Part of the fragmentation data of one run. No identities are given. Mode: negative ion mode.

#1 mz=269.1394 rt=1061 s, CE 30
peaks <- data.frame(mz = c(241.680),
  rel = c(999))

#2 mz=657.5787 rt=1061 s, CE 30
peaks <- data.frame(mz = c(619.215, 105.538, 77.949),
  rel = c(911, 999, 940))

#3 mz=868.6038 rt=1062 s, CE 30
peaks <- data.frame(mz = c(787.615, 786.601, 522.357, 325.312, 282.253, 281.249, 140.012),
  rel = c(60, 236, 47, 348, 80, 999, 52))

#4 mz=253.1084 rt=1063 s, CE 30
peaks <- data.frame(mz = c(209.156, 187.032, 171.103),
  rel = c(999, 278, 453))

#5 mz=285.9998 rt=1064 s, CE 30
peaks <- data.frame(mz = c(192.191, 77.957, 59.014),
  rel = c(176, 206, 999))

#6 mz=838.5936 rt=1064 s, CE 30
peaks <- data.frame(mz = c(818.024, 757.603, 756.592, 464.313, 309.280, 295.263, 281.250, 184.237),
  rel = c(79, 136, 624, 95, 999, 370, 871, 83))

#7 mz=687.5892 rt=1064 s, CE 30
peaks <- data.frame(mz = c(276.589, 266.241, 265.044, 262.617, 158.975, 111.561),
  rel = c(684, 901, 999, 853, 735, 809))

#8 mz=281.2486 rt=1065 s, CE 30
peaks <- data.frame(mz = c(281.249, 116.972),
  rel = c(999, 11))

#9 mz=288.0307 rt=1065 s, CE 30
peaks <- data.frame(mz = c(228.982, 227.973, 203.974, 185.964, 59.014),
  rel = c(44, 139, 109, 46, 999))

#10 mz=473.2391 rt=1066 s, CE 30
peaks <- data.frame(mz = c(321.058, 65.012, 59.014),
  rel = c(382, 319, 999))

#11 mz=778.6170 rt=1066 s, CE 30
peaks <- data.frame(mz = c(636.598, 406.106, 297.088, 171.102, 141.017, 127.077),
  rel = c(34, 30, 32, 42, 999, 42))

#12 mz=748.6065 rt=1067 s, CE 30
peaks <- data.frame(mz = c(359.829, 264.518, 177.568, 141.294, 141.017),
  rel = c(111, 116, 99, 122, 999))

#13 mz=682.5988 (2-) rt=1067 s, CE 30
peaks <- data.frame(mz = c(970.749, 916.561, 637.601, 636.595, 622.581, 293.249),
  rel = c(100, 101, 173, 999, 145, 84))

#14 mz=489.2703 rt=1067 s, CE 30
peaks <- data.frame(mz = c(347.381, 219.161, 140.135, 120.941, 59.014, 57.035),
  rel = c(470, 506, 415, 475, 999, 533))

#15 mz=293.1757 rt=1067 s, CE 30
peaks <- data.frame(mz = c(293.179, 249.186, 236.105, 193.160),
  rel = c(539, 646, 436, 999))

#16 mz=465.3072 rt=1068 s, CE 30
peaks <- data.frame(mz = c(405.286, 217.913, 101.096, 59.014),
  rel = c(185, 107, 103, 999))

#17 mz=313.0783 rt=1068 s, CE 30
peaks <- data.frame(mz = c(91.022, 74.991, 59.014),
  rel = c(999, 56, 259))

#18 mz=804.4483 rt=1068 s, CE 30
peaks <- data.frame(mz = c(281.249, 253.818, 109.048, 87.905),
  rel = c(999, 478, 543, 547))

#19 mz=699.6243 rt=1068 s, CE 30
peaks <- data.frame(mz = c(639.608, 638.600, 637.603, 397.384, 396.381, 323.169, 293.890, 253.218),
  rel = c(999, 157, 81, 89, 74, 68, 66, 68))

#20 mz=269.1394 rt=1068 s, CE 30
peaks <- data.frame(mz = c(59.014),
  rel = c(999))

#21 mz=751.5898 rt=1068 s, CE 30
peaks <- data.frame(mz = c(284.019, 276.691, 160.686, 112.986, 94.475),
  rel = c(88, 114, 90, 999, 114))

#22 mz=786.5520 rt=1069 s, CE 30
peaks <- data.frame(mz = c(339.326, 325.312, 311.297, 295.265, 282.254, 281.249, 267.233, 253.219, 148.953, 140.012),
  rel = c(58, 310, 187, 477, 79, 999, 128, 65, 248, 55))

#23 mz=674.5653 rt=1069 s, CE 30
peaks <- data.frame(mz = c(595.490, 281.516, 211.418, 153.031, 142.545),
  rel = c(999, 992, 888, 815, 871))

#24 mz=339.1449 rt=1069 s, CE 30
peaks <- data.frame(mz = c(154.346, 120.176, 116.325),
  rel = c(999, 974, 970))

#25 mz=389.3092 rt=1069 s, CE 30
peaks <- data.frame(mz = c(369.286, 87.009, 59.014),
  rel = c(32, 39, 999))

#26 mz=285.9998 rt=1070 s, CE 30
peaks <- data.frame(mz = c(154.648, 112.463, 60.395, 59.014, 50.834),
  rel = c(258, 236, 247, 999, 231))

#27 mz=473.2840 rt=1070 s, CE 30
peaks <- data.frame(mz = c(473.284, 440.180, 300.687, 209.080, 59.014),
  rel = c(999, 127, 114, 104, 488))

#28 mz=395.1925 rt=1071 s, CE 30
peaks <- data.frame(mz = c(117.426, 116.508, 102.786, 82.070),
  rel = c(999, 808, 754, 722))

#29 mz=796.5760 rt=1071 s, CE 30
peaks <- data.frame(mz = c(612.434, 521.351, 158.975, 143.906, 127.002, 100.933),
  rel = c(68, 72, 748, 66, 72, 999))

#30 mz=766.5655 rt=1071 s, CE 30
peaks <- data.frame(mz = c(243.226, 158.976, 100.933, 80.510),
  rel = c(188, 825, 999, 161))

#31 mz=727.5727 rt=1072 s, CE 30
peaks <- data.frame(mz = c(668.620, 438.395, 426.397, 383.353, 283.266, 255.233),
  rel = c(999, 68, 82, 137, 41, 56))

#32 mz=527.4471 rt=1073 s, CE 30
peaks <- data.frame(mz = c(527.447, 256.760, 208.801, 121.030, 61.989),
  rel = c(999, 58, 55, 128, 142))

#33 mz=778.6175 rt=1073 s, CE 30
peaks <- data.frame(mz = c(470.553, 252.025, 149.650, 147.409, 92.394),
  rel = c(858, 999, 736, 750, 848))

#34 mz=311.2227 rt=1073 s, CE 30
peaks <- data.frame(mz = c(311.223, 286.928, 223.207, 93.020),
  rel = c(999, 489, 665, 431))

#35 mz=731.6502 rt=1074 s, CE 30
peaks <- data.frame(mz = c(671.630, 539.592, 397.664, 346.733, 283.264, 281.250, 163.204),
  rel = c(999, 214, 236, 279, 320, 689, 245))

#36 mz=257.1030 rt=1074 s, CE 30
peaks <- data.frame(mz = c(257.104, 87.009),
  rel = c(999, 875))

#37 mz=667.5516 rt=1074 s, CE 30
peaks <- data.frame(mz = c(607.588, 438.395, 426.396, 408.386, 383.354, 382.369, 337.350, 270.244, 253.217, 241.217),
  rel = c(245, 508, 743, 162, 999, 237, 353, 145, 316, 207))

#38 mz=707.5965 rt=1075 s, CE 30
peaks <- data.frame(mz = c(669.625, 158.976, 145.317, 106.489, 100.934),
  rel = c(999, 580, 393, 414, 563))

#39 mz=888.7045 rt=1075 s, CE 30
peaks <- data.frame(mz = c(829.670, 815.677, 573.868, 168.042),
  rel = c(999, 834, 562, 687))

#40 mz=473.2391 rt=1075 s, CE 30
peaks <- data.frame(mz = c(114.116, 87.009, 59.014, 55.960),
  rel = c(290, 338, 999, 330))

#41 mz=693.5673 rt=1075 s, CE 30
peaks <- data.frame(mz = c(279.018, 132.305, 124.266, 74.102),
  rel = c(738, 768, 999, 779))

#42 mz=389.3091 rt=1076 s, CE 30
peaks <- data.frame(mz = c(369.283, 59.014),
  rel = c(43, 999))

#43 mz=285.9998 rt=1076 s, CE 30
peaks <- data.frame(mz = c(249.090, 202.113, 125.851, 71.085, 59.014),
  rel = c(185, 174, 169, 191, 999))

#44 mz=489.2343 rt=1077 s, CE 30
peaks <- data.frame(mz = c(475.225, 452.489, 186.989, 119.886, 100.934, 78.014, 59.014),
  rel = c(724, 577, 516, 569, 676, 731, 999))

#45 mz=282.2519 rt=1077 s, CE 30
peaks <- data.frame(mz = c(282.252, 180.065, 55.814, 51.152),
  rel = c(999, 79, 77, 77))

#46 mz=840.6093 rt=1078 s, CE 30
peaks <- data.frame(mz = c(758.606, 309.280, 295.266, 281.248),
  rel = c(430, 354, 309, 999))

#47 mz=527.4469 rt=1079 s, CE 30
peaks <- data.frame(mz = c(527.447, 457.675, 331.725, 182.157, 121.030, 100.909, 61.988),
  rel = c(999, 60, 48, 56, 63, 51, 139))

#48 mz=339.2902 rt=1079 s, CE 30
peaks <- data.frame(mz = c(339.288, 98.021, 59.014),
  rel = c(999, 110, 119))

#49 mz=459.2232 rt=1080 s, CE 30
peaks <- data.frame(mz = c(440.131, 240.040, 161.082, 160.064, 97.066, 84.055, 59.014),
  rel = c(354, 385, 319, 314, 497, 349, 999))

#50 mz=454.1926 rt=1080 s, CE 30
peaks <- data.frame(mz = c(430.632, 69.957, 68.872, 61.988, 56.269),
  rel = c(260, 224, 219, 999, 263))

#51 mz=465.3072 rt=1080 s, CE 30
peaks <- data.frame(mz = c(405.288, 370.128, 61.988, 59.014),
  rel = c(542, 97, 138, 999))

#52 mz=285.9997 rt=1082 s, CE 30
peaks <- data.frame(mz = c(256.277, 149.038, 148.190, 59.014),
  rel = c(174, 223, 182, 999))

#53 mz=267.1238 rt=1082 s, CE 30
peaks <- data.frame(mz = c(211.275, 141.937),
  rel = c(999, 948))

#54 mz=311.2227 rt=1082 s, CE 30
peaks <- data.frame(mz = c(311.220, 298.292, 267.196, 230.131, 229.111, 223.207, 156.891, 56.015),
  rel = c(999, 457, 566, 432, 442, 824, 450, 461))

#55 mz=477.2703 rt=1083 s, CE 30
peaks <- data.frame(mz = c(461.285, 97.066, 74.959, 61.989, 59.014, 57.034),
  rel = c(262, 446, 279, 425, 999, 280))

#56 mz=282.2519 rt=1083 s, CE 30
peaks <- data.frame(mz = c(282.252, 201.026, 117.239, 99.664),
  rel = c(999, 125, 58, 65))

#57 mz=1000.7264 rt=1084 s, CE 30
peaks <- data.frame(mz = c(452.771, 259.811, 123.347, 120.922),
  rel = c(850, 799, 999, 908))

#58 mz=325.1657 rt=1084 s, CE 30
peaks <- data.frame(mz = c(325.313, 325.239, 324.964, 323.699),
  rel = c(999, 803, 638, 459))

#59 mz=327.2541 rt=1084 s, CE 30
peaks <- data.frame(mz = c(327.256, 214.075, 116.956, 96.080, 59.014),
  rel = c(999, 280, 280, 261, 839))

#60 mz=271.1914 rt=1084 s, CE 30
peaks <- data.frame(mz = c(271.193, 229.930, 139.885, 88.887, 87.009, 71.079, 59.014, 58.045, 57.035),
  rel = c(999, 635, 417, 429, 697, 427, 545, 439, 535))

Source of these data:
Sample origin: Caenorhabditis elegans
Instrument: Thermo Orbitrap ID-X Tribrid
Preparation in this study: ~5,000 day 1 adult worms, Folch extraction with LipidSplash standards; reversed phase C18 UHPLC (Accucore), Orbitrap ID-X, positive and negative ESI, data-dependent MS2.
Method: negative mode lipidomics, C18
Material: whole worms (day 1 adults)
Medium: NGM plates with OP50, 51 mM NaCl
Genotype: osm-8(dr170) mutant
Time: day 1 adult
Title: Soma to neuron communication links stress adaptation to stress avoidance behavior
